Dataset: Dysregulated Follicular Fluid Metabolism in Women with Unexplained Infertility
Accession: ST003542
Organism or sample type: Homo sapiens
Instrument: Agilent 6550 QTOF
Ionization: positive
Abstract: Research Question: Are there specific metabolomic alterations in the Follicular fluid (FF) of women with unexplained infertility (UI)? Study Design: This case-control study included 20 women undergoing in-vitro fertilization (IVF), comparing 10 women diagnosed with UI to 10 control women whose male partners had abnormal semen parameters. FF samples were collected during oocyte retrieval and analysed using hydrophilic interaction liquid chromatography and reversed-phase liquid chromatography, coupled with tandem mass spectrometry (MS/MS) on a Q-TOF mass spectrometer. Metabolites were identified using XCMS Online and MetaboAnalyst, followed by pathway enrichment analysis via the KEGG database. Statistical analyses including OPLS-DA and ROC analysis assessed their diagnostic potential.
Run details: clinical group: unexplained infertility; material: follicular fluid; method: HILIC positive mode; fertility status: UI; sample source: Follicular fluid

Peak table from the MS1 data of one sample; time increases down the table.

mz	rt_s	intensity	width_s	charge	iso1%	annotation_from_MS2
663.450	59	1.3e6	10	1	43
494.563	59	7.4e5	10	-	-
872.765	59	6.6e5	10	-	-
522.594	59	5.8e5	10	1	39
898.779	59	2.7e5	10	1	54
896.764	59	2.1e5	10	1	57
368.422	59	7.4e4	14	1	28
531.404	59	6.7e4	14	-	-
607.386	59	5.0e4	13	-	-
304.297	59	4.4e4	14	1	22
680.475	59	4.2e4	14	1	51
284.329	59	2.5e4	14	-	-
820.731	59	2.1e4	10	-	-
822.745	59	1.3e4	17	1	52
332.328	59	1.2e4	17	-	-
685.429	59	8.3e3	11	-	-
340.390	59	8.0e3	14	-	-
495.262	59	8.0e3	11	-	-
874.780	61	6.3e5	13	-	-	C55H100O6 [M+NH4]+
876.793	61	2.0e5	19	1	38
900.794	61	1.7e5	13	-	-
848.763	61	1.5e5	13	-	-
430.241	61	1.2e5	13	-	-
722.501	61	5.5e4	13	1	34
902.807	61	4.9e4	19	-	-
260.235	61	4.7e4	8	-	-
850.776	61	4.5e4	19	-	-
440.406	61	2.8e4	8	-	-
468.436	61	2.1e4	8	-	-
570.450	61	2.0e4	16	1	32
526.426	61	1.7e4	16	-	-
482.400	61	1.3e4	16	-	-
659.476	61	9.8e3	21	-	-
468.385	61	9.4e3	22	-	-
615.447	61	8.9e3	20	-	-
607.260	61	8.3e3	13	1	44
703.500	61	6.8e3	13	-	-
376.258	64	9.6e6	11	1	29
393.284	64	1.2e6	11	1	22
434.310	64	2.3e5	11	-	-
398.238	64	2.1e5	11	1	19
599.385	64	8.6e4	16	1	31
869.811	64	8.4e4	11	-	-
315.229	64	5.8e4	9	-	-
752.509	64	5.4e4	11	1	29
292.199	64	4.7e4	9	-	-
678.473	64	4.7e4	11	-	-
620.431	64	4.6e4	11	1	30
576.405	64	4.3e4	11	1	29
414.212	64	3.4e4	9	-	-
708.484	64	3.3e4	11	1	40
532.380	64	3.2e4	9	-	-
500.374	64	2.1e4	11	-	-
614.476	64	1.9e4	16	1	36
658.500	64	1.6e4	16	-	-
238.097	64	1.6e4	11	-	-
488.353	64	1.5e4	13	-	-
502.369	64	1.5e4	9	-	-
796.534	64	1.4e4	11	-	-
600.462	64	1.3e4	16	-	-
556.436	64	1.3e4	16	-	-
275.173	64	1.3e4	9	-	-
702.526	64	1.3e4	16	-	-
512.411	64	1.2e4	11	-	-
195.120	64	1.2e4	19	-	-
644.488	64	1.1e4	16	-	-
672.406	64	8.3e3	9	-	-
444.327	64	6.9e3	19	-	-
571.423	64	6.8e3	17	-	-
609.278	67	7.7e6	11	1	39	Reserpine, C33H40N2O9 [M+H]+
984.527	67	7.4e5	11	1	64
415.209	67	5.4e5	8	1	26
316.210	67	3.7e5	11	1	15	C16H30NO5+
191.178	67	3.0e5	11	1	13	C14H23+
135.116	67	1.9e5	11	1	10	C10H15+
119.084	67	1.8e5	11	1	10
341.266	67	9.2e4	11	-	-
209.188	67	7.9e4	11	-	-
151.095	67	7.6e4	11	-	-
420.329	67	6.3e4	11	-	-
288.287	67	6.3e4	8	-	-
473.261	67	6.2e4	8	-	-
105.069	67	6.2e4	11	-	-
381.258	67	4.6e4	11	-	-
432.235	67	4.5e4	13	-	-
557.438	67	4.4e4	8	-	-
332.277	67	4.3e4	11	-	-
253.214	67	3.6e4	11	-	-
579.265	67	3.4e4	11	-	-
297.239	67	3.3e4	11	-	-
121.100	67	3.2e4	11	-	-
149.131	67	3.1e4	11	-	-
367.266	67	2.5e4	8	-	-
360.236	67	2.4e4	11	-	-
625.270	67	2.3e4	8	1	38
384.292	67	2.2e4	8	-	-
279.091	67	2.1e4	8	-	-
115.053	67	2.0e4	11	-	-
107.084	67	1.9e4	11	-	-
133.099	67	1.5e4	11	-	-
